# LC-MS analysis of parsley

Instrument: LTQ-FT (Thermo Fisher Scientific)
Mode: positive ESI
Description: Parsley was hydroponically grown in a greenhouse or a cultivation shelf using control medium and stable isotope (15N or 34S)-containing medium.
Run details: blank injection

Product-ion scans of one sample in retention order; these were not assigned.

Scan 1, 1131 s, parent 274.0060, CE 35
104.9872; 111
108.9498; 180
147.0179; 268
148.0675; 115
149.1777; 279
160.9974; 132
191.1913; 179
195.0867; 120
228.2216; 159
232.9212; 580
245.1593; 99
246.0698; 286
255.1813; 559
256.0269; 999

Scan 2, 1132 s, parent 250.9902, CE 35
136.0304; 97
137.0946; 85
174.9105; 114
180.1213; 87
195.1933; 78
204.8219; 89
209.1755; 271
209.9991; 233
223.0598; 80
226.8841; 97
228.0203; 63
232.1725; 74
233.0071; 999
234.9678; 257

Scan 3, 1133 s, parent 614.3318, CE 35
225.1902; 75
335.2133; 333
348.2546; 270
509.1402; 154
517.0159; 79
561.2869; 158
562.5703; 148
568.1530; 189
571.5493; 79
577.8954; 83
578.7956; 103
585.8598; 146
595.7374; 999
596.8134; 674

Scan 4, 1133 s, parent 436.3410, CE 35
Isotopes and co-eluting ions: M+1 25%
148.9833; 40
391.0381; 999
395.0160; 69
408.7557; 22
413.0936; 29
417.9423; 81
419.2472; 62

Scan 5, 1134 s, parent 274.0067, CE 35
119.0485; 141
133.0692; 287
135.1128; 170
163.0449; 287
192.0169; 147
199.2459; 121
201.2041; 166
203.1382; 196
216.2177; 123
227.1535; 128
232.9486; 999
251.0595; 275
255.2418; 841
256.0709; 635

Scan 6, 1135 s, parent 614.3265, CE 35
325.1118; 214
359.1022; 201
517.4759; 183
523.9503; 297
567.8626; 999
572.6068; 172
586.3632; 283
595.5540; 609
596.6113; 880
597.2128; 309
599.4981; 274
600.4909; 549
605.9993; 163

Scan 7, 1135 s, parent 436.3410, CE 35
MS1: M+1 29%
148.9226; 43
182.8806; 25
279.1606; 136
331.0848; 31
391.2303; 999
394.7054; 100
400.1060; 25
408.6938; 31
412.2775; 42
413.0485; 32
417.2615; 27
417.8786; 129
418.6559; 53
419.4353; 79

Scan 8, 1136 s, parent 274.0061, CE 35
121.0446; 69
155.1077; 101
163.0789; 86
177.2220; 59
203.2066; 452
207.1474; 55
218.0510; 85
227.9846; 141
229.7487; 93
232.8163; 999
238.2828; 189
243.2092; 149
256.1660; 610
265.0616; 97

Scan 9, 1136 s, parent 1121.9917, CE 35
544.0500; 22
666.1686; 70
758.0341; 23
766.1423; 50
778.3197; 143
779.0317; 29
878.1158; 122
879.1069; 75
890.0730; 283
970.3983; 29
990.1787; 999
991.3269; 190
1008.2169; 21

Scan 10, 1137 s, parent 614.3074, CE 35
221.1238; 123
353.2931; 119
461.3232; 127
462.4326; 260
528.4102; 120
538.8963; 142
541.3614; 224
573.3464; 999
577.9354; 351
586.0073; 420
592.9799; 333
595.4731; 147
596.2047; 259
596.9814; 154

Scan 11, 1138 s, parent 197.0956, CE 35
105.0038; 999
119.0342; 351
155.9348; 23
178.9958; 55

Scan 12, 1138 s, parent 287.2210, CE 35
163.1138; 293
187.0725; 130
198.9848; 76
213.0553; 133
215.0444; 96
223.0924; 109
225.1956; 161
241.2288; 195
246.0912; 134
268.3297; 922
269.1099; 999
269.8027; 141
271.1642; 252
277.8496; 77

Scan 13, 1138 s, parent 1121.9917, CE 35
566.2468; 38
666.0684; 32
678.1954; 35
679.0933; 50
684.1183; 30
766.0809; 29
778.0880; 176
786.1163; 39
790.1428; 89
878.2274; 312
890.1237; 287
969.9919; 65
990.2258; 999
991.2961; 52

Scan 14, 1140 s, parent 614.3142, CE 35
315.9782; 69
346.4021; 275
455.1934; 527
500.0383; 191
549.9504; 465
569.2573; 487
577.9854; 279
585.8000; 287
587.7075; 364
595.8666; 553
596.5942; 999
599.7064; 76
606.2536; 505

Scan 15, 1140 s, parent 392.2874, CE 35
149.0188; 857
149.9155; 548
167.1909; 704
260.0421; 167
279.1440; 389
279.9884; 171
294.2022; 135
345.9781; 371
347.7387; 261
350.3024; 339
351.3067; 287
371.9374; 142
373.9597; 999
374.8180; 287

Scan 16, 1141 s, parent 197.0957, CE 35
104.9435; 999
119.0133; 324
178.9606; 56

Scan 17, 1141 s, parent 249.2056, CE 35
101.0012; 59
114.9984; 243
117.0165; 110
173.0295; 999
177.1292; 40
189.1647; 56
193.1914; 188
203.1719; 208
204.9351; 60
207.0690; 67
208.0434; 105
221.0706; 142
230.9712; 440
232.1129; 40

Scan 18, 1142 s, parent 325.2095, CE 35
212.1349; 41
213.2382; 31
268.1583; 585
269.1879; 999

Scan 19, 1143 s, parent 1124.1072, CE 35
781.4065; 585
878.2826; 378
880.0785; 202
880.9983; 700
990.2780; 999
991.5341; 767
992.3323; 262
1106.4935; 546

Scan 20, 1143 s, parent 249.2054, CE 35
114.9619; 226
117.0022; 60
173.0527; 999
175.1349; 65
193.0974; 67
203.1133; 101
205.0482; 43
207.1738; 53
208.0296; 74
208.9419; 35
221.2158; 40
226.0641; 38
231.1157; 307
233.0552; 35

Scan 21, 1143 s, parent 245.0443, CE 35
110.9903; 70
147.1228; 95
149.1859; 71
156.0999; 59
170.9571; 73
172.1229; 89
185.0213; 65
196.1205; 81
199.0338; 104
201.1339; 111
214.9981; 107
216.9682; 225
227.0736; 999
228.2018; 181

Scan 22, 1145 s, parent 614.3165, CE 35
205.0015; 437
287.3167; 473
397.0319; 463
508.9216; 307
541.3860; 481
572.9780; 478
573.5984; 301
578.0037; 406
579.0358; 401
583.6924; 543
589.0549; 492
596.0394; 781
599.6968; 999
600.4203; 427

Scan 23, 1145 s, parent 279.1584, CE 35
148.9866; 293
167.0543; 45
204.8735; 999
237.2614; 45
238.0066; 91
260.9381; 112

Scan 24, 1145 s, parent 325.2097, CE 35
212.1639; 27
213.1812; 28
268.1980; 559
269.1858; 999
307.0585; 25

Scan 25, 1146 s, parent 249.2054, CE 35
101.0841; 51
114.8865; 482
116.9557; 210
132.9444; 47
163.8666; 68
173.1831; 999
193.1999; 153
203.1245; 140
205.0631; 143
207.9867; 159
221.0174; 87
226.0669; 62
229.1973; 81
231.1281; 579

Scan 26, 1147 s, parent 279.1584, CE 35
148.9583; 328
167.0483; 42
204.8918; 999
237.2562; 20
237.9291; 102
250.9041; 30
260.9398; 85

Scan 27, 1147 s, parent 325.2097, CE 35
212.0695; 24
213.1776; 40
268.2645; 644
269.1701; 999
306.9800; 42

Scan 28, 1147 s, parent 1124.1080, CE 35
779.2789; 999
868.3391; 267
879.0388; 216
881.0045; 980
892.2463; 396
992.4762; 670
993.3029; 206
1066.6986; 198
1086.6216; 159

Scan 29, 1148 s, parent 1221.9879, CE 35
646.1727; 31
758.3525; 25
766.2655; 50
878.1154; 128
890.0054; 113
978.1388; 211
979.3035; 74
990.1108; 251
1070.1765; 30
1090.1796; 999
1091.2057; 25

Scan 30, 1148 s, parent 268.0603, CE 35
160.9729; 25
184.0301; 29
212.0514; 999
222.0097; 28
224.1036; 30
226.9320; 70
249.8815; 219
252.1729; 51

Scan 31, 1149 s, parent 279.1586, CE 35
149.0000; 312
167.0025; 60
204.8852; 999
237.9664; 89
260.9949; 117

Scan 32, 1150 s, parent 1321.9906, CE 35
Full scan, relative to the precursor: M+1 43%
765.9631; 81
846.1320; 66
866.2061; 239
878.1731; 291
879.3483; 54
966.1567; 68
967.0303; 62
978.2803; 493
979.2030; 73
990.2098; 192
1078.0479; 318
1079.2338; 77
1090.2124; 675
1190.2461; 999

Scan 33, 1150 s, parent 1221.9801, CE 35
635.9771; 33
746.1236; 26
766.0787; 61
778.1343; 95
779.7200; 27
878.0292; 194
879.3630; 46
890.0216; 115
978.1715; 162
979.1865; 31
990.2083; 494
1070.2574; 55
1090.0618; 999
1091.0459; 120

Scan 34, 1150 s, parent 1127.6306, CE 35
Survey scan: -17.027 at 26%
1099.4551; 999

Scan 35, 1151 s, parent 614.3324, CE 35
323.0243; 178
533.0060; 178
557.2371; 120
563.0091; 125
568.3185; 291
573.1277; 197
573.8969; 917
577.9557; 396
587.7519; 224
594.0234; 317
595.9701; 999
596.8135; 152
597.6469; 678
599.6273; 104

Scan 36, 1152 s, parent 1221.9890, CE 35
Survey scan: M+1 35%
667.2924; 65
766.0735; 42
767.1907; 47
778.1351; 140
858.1067; 107
878.1207; 428
879.0942; 72
890.1561; 285
978.0684; 395
990.1234; 849
991.2697; 154
1069.9261; 34
1090.1897; 999
1091.3112; 60

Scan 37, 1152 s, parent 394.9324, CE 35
159.2062; 182
239.1189; 137
265.0323; 146
293.1408; 179
297.1404; 196
311.0168; 223
339.1069; 286
340.2703; 168
348.9036; 249
351.3854; 249
353.9059; 999
368.8283; 133
376.8242; 784
385.1750; 138

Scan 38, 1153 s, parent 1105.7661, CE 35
979.5854; 751
1074.9424; 307
1087.6786; 999
1090.6469; 583

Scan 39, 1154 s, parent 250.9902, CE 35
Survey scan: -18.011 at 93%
117.0153; 74
137.1166; 75
174.8964; 230
180.1779; 126
181.0791; 109
195.1487; 56
207.0583; 46
208.9074; 381
210.0406; 456
223.1031; 136
227.8514; 78
232.9942; 999
235.0840; 155
235.9818; 60

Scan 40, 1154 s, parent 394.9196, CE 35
133.1461; 137
254.9844; 262
265.2915; 307
294.9547; 157
311.2017; 154
338.9320; 412
349.0228; 274
353.8500; 434
358.4015; 141
369.0871; 198
376.3463; 276
377.1586; 999
379.9461; 190
384.7708; 144

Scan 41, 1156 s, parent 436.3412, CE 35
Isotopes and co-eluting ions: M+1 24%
148.9160; 24
278.9840; 43
315.2196; 20
390.9783; 999
391.7020; 20
392.9309; 30
395.1711; 71
415.8356; 30
417.9243; 92
419.1867; 79
428.0618; 22

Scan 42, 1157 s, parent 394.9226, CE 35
148.9477; 179
226.8657; 213
265.1427; 172
276.3380; 129
293.1447; 215
311.0234; 232
313.3795; 359
339.2453; 469
349.1915; 243
350.2035; 220
353.8717; 999
371.8603; 204
376.2363; 177
377.9799; 462

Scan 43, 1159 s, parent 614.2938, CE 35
175.0091; 50
508.0286; 55
522.2104; 290
568.3154; 89
572.8095; 188
576.7002; 50
577.7605; 189
584.7219; 258
591.9266; 147
595.7977; 999
597.5543; 167
598.9572; 119
599.9131; 64

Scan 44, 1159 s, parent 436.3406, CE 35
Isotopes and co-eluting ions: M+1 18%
149.1264; 29
390.0414; 49
391.0735; 999
391.6836; 24
392.9028; 29
394.8275; 63
407.2187; 34
417.7248; 25
418.4235; 42
426.9286; 24

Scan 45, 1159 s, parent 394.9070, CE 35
130.8805; 111
148.9623; 179
183.8757; 125
189.0962; 112
265.0815; 255
270.1623; 121
292.8939; 106
311.0689; 189
339.0546; 494
349.2277; 187
350.8897; 459
353.7564; 461
374.0592; 166
377.2290; 999

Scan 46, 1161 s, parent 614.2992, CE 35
286.7928; 415
308.1866; 309
450.9305; 599
487.7751; 469
506.7691; 428
551.5823; 390
568.1683; 871
569.8526; 622
577.9196; 603
584.5855; 366
588.5623; 353
595.6526; 999
596.5129; 277
599.9662; 511

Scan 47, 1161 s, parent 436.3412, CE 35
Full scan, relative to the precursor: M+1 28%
391.0313; 999
394.8391; 69
399.8083; 22
408.7467; 36
417.8092; 73
419.2070; 61

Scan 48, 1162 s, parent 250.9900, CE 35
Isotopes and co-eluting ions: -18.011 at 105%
117.0328; 61
137.1456; 112
173.2089; 37
174.8810; 203
180.1068; 157
181.1246; 110
205.0730; 66
206.8860; 37
208.9766; 196
209.9677; 278
223.0534; 154
228.0678; 153
233.0728; 999
234.8936; 118

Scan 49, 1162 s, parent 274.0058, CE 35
145.0183; 173
172.9463; 137
217.1617; 204
227.8710; 107
230.1024; 209
231.2563; 281
232.0351; 283
232.9592; 999
244.7825; 302
246.2797; 253
250.9578; 115
255.2651; 740
256.0923; 762
257.2327; 451

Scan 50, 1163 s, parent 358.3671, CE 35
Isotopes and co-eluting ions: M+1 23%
101.9904; 316
196.2315; 153
219.9724; 291
286.2364; 322
296.3585; 245
299.8459; 106
301.9245; 88
311.7441; 122
317.0127; 999
318.0756; 177
326.2388; 270
334.8641; 197
348.2635; 97
355.1060; 157

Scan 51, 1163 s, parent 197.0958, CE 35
105.0070; 999
118.9699; 360
178.9969; 65

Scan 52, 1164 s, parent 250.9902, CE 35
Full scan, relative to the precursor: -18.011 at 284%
116.9612; 30
136.0590; 74
137.1704; 38
175.0624; 161
180.0649; 128
191.0921; 33
208.9947; 223
210.0152; 244
223.1049; 93
226.1884; 41
227.1274; 49
232.9541; 999
235.0349; 97
237.2524; 43

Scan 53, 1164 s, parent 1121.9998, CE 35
678.0380; 59
746.2653; 46
758.2800; 29
766.0276; 98
778.2061; 116
790.1064; 57
790.9672; 44
870.3760; 36
878.1945; 133
879.2150; 87
890.1266; 309
890.8501; 58
990.2018; 999
991.2808; 86

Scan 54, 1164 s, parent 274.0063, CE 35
149.1553; 269
202.8857; 132
217.1739; 125
225.2501; 149
228.0227; 170
229.1356; 168
232.9771; 935
237.2868; 115
245.1815; 158
246.2077; 282
251.0338; 206
255.0552; 460
255.8376; 999
256.7215; 108

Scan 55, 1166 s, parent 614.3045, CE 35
243.1475; 256
276.9122; 95
411.4747; 347
559.6752; 182
568.2122; 242
570.6238; 243
578.6876; 736
588.5733; 110
589.4373; 98
593.3715; 144
594.5995; 340
595.4333; 999
596.1257; 301
597.4731; 256

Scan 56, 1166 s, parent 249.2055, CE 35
100.9721; 97
114.9566; 349
116.9679; 160
172.9022; 999
175.0893; 87
193.1334; 76
203.1326; 189
204.9893; 58
206.9554; 44
207.8744; 94
208.9299; 84
221.0372; 88
231.1022; 453
233.1763; 43

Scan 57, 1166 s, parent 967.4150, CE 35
831.8079; 340
840.8267; 103
887.8173; 266
949.6253; 999

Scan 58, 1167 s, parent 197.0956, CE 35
105.0075; 999
119.0044; 330
140.9870; 28
179.0663; 54

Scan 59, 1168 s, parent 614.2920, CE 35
302.3665; 67
479.1478; 296
509.3985; 188
566.2789; 74
567.1290; 120
572.7239; 543
576.7498; 311
582.0265; 121
586.2928; 249
590.1133; 195
595.8829; 999
596.7759; 501
597.7044; 470
599.6324; 102

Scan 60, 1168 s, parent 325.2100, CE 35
212.1134; 46
213.1765; 33
268.2221; 999
269.2174; 968
280.1342; 23
307.0716; 30

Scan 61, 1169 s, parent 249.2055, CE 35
101.0563; 37
114.9787; 267
116.9535; 107
123.1012; 81
173.0253; 999
175.0613; 75
176.0704; 42
193.1701; 117
203.0876; 140
205.1545; 45
207.1133; 35
208.0011; 86
221.0236; 132
231.0839; 483

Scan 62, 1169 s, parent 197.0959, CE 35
104.9573; 999
118.9784; 372
179.0175; 72

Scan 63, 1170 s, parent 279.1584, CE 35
149.0086; 294
166.8276; 58
205.0265; 999
237.2299; 29
237.9270; 124
243.1228; 21
260.9570; 125

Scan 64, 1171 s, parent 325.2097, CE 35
212.0414; 49
213.1917; 36
268.1740; 943
269.1443; 999

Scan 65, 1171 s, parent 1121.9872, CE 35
666.0903; 81
667.0735; 44
678.3148; 45
758.2385; 47
766.2686; 95
767.1656; 51
778.1017; 170
779.2001; 52
790.3596; 104
878.0269; 374
879.1139; 89
890.1517; 565
990.1573; 999
991.2151; 107

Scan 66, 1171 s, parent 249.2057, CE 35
100.9429; 59
115.0713; 291
117.0182; 127
161.1186; 65
173.0207; 999
174.9028; 84
175.9423; 44
191.1706; 33
193.1562; 100
203.1684; 60
207.0684; 36
207.9782; 113
221.1040; 104
230.9717; 310

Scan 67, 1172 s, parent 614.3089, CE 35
315.1707; 131
322.9097; 190
503.1664; 326
518.1614; 363
519.9077; 149
571.6610; 229
572.6450; 467
573.3566; 142
577.7997; 822
593.2371; 209
595.4204; 999
596.0668; 448
597.0147; 622
602.0413; 245

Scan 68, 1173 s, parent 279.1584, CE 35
148.9998; 310
166.9745; 65
200.9648; 26
204.8763; 999
237.9835; 117
251.0607; 29
261.1791; 87

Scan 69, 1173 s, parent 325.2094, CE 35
212.1365; 33
213.1366; 31
268.2244; 999
269.2915; 963
279.9991; 24
306.9699; 21

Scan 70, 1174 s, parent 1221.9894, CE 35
767.1873; 32
866.5029; 79
878.1371; 286
879.1123; 62
890.2031; 161
978.2084; 224
979.2527; 71
990.1219; 463
991.1921; 72
1070.4828; 29
1090.0947; 999
1091.3066; 31
1108.1150; 31
1195.2766; 37

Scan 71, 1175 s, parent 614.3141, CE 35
534.0545; 318
540.9865; 410
550.0565; 359
551.9395; 444
567.9894; 732
572.9103; 530
576.8019; 495
578.0164; 999
585.8155; 686
586.9612; 675
595.6897; 613
597.0697; 349
603.6748; 290
605.2299; 444

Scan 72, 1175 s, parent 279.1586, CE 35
149.0215; 254
167.0201; 37
204.9198; 999
237.2373; 41
237.9484; 67
260.9697; 110

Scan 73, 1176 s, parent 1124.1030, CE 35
667.3086; 158
779.8649; 238
854.8998; 307
860.1093; 211
879.0378; 397
991.3831; 263
992.1038; 999

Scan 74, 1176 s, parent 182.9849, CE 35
141.9560; 999
164.9864; 50

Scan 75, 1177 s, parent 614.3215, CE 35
326.3178; 52
530.3047; 314
556.3403; 245
568.0502; 463
569.7084; 985
570.6818; 395
572.8316; 305
595.7784; 999

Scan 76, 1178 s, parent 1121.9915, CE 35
555.0977; 36
655.1024; 36
666.2722; 60
766.3328; 71
767.1082; 62
778.0575; 297
790.1636; 75
878.1464; 271
879.3624; 41
890.1887; 273
891.0679; 61
990.1560; 999
991.1241; 233
1103.9385; 44

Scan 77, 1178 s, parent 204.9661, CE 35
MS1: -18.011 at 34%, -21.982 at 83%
95.0031; 44
105.1036; 101
109.1311; 43
142.9572; 81
149.0342; 346
159.0067; 223
161.1214; 132
162.8619; 101
164.0188; 199
177.0452; 185
181.0709; 69
181.9984; 63
187.0772; 999
190.1081; 134

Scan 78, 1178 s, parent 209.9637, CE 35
168.8891; 53
191.8586; 999
193.1512; 57
193.9376; 27

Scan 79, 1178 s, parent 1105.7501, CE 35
1087.6338; 999

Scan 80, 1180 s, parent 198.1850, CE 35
69.0717; 424
81.0566; 477
83.0091; 918
93.0807; 481
95.0797; 393
97.0609; 999
100.1031; 337
104.9762; 608
106.0858; 559
107.0917; 570
111.1262; 316
114.0693; 365
121.1371; 500
157.0676; 267

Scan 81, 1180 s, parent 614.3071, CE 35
315.8972; 550
359.2794; 259
425.5054; 273
502.1486; 771
552.7348; 816
567.7593; 161
569.8392; 300
573.0418; 772
577.6280; 80
586.1700; 116
592.1585; 719
595.7057; 999
596.4764; 277
605.9539; 676

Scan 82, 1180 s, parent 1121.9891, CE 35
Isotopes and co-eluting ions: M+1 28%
666.1190; 101
667.0544; 78
678.2467; 40
766.0485; 77
767.0198; 47
778.1686; 216
878.2268; 281
879.1255; 39
890.1121; 216
891.2205; 117
969.9980; 122
990.1866; 999
991.1597; 113
1071.1793; 37

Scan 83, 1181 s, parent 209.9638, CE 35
168.1116; 23
169.0045; 39
191.8227; 999
192.9584; 36

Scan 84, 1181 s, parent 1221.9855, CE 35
667.2898; 43
757.9512; 23
766.2023; 23
778.2418; 107
878.0659; 219
879.2968; 26
890.0211; 113
970.3156; 21
978.2386; 196
979.1909; 25
990.1512; 425
1090.0720; 999
1090.7509; 36

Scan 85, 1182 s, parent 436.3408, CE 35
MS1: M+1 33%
148.9882; 44
391.0519; 999
417.9286; 117
418.7162; 32

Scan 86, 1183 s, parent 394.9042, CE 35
148.9149; 87
187.2354; 221
265.2279; 128
267.0742; 74
282.9792; 137
293.0693; 186
309.1588; 102
311.0688; 119
338.9098; 696
353.9876; 862
358.8440; 132
366.9666; 72
377.0609; 999
381.0982; 93

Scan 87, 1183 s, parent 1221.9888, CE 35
554.3824; 59
666.2711; 91
746.3021; 38
765.9743; 84
778.0728; 129
878.1951; 306
879.0503; 39
890.3129; 248
978.0996; 407
979.1113; 138
990.1675; 665
991.2678; 142
1090.1576; 999
1091.0150; 68

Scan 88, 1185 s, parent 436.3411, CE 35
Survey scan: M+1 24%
149.0294; 42
167.1499; 29
391.1507; 999
394.6965; 143
416.7107; 25
417.7705; 72
419.1492; 36

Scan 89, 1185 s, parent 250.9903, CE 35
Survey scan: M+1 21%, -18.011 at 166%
117.0631; 88
135.1536; 62
136.1069; 269
174.9672; 192
180.1385; 132
181.1656; 88
195.0934; 49
205.1175; 51
208.9551; 368
209.8783; 290
223.0691; 66
232.9056; 999
235.0032; 148
235.9794; 60

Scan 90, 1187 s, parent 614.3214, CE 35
285.2540; 212
306.6912; 89
508.4048; 109
549.4936; 233
552.7806; 289
568.6915; 89
570.7464; 81
571.8831; 375
572.5919; 999
575.4536; 150
594.0460; 521
595.7714; 774
596.3780; 265
606.6894; 128

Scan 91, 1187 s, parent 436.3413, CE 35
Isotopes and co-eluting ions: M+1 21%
246.2115; 29
279.1954; 35
382.7059; 22
391.0463; 999
391.7727; 41
417.3396; 22
418.0442; 50
419.0042; 32
428.2199; 26
